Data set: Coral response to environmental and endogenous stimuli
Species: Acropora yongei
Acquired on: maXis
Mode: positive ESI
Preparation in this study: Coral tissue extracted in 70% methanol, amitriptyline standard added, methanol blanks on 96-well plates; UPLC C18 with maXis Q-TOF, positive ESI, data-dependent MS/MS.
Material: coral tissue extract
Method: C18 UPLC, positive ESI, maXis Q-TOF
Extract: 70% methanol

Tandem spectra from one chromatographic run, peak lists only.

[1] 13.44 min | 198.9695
strong (>30%): 140.960 158.969 168.968 176.982
medium (5-30%): 113.942 113.961 116.972 120.953 122.949 123.948 127.948 138.960 141.961 142.956 146.938 153.951 155.972 156.963 167.901 171.865 174.980 178.981 181.088 182.919 186.933 188.968 194.796 194.990 195.224

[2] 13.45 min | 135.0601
strong (>30%): 121.087
medium (5-30%): 51.927 94.064 98.959 106.064 107.066 108.079 118.061 119.067 120.082 122.088 124.971 131.899 133.088

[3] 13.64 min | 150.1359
strong (>30%): 134.096 135.104
medium (5-30%): 120.080 121.085 136.108

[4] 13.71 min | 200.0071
strong (>30%): 122.949 138.949 140.958 156.964 158.969 174.972 176.980
medium (5-30%): 96.967 97.938 104.939 112.977 113.965 114.086 115.945 115.964 116.927 120.951 121.953 123.945 128.107 136.882 139.962 141.955 142.927 148.949 150.956 157.967 159.967 160.965 162.930 168.966 172.957 177.987 183.952 186.973 194.996
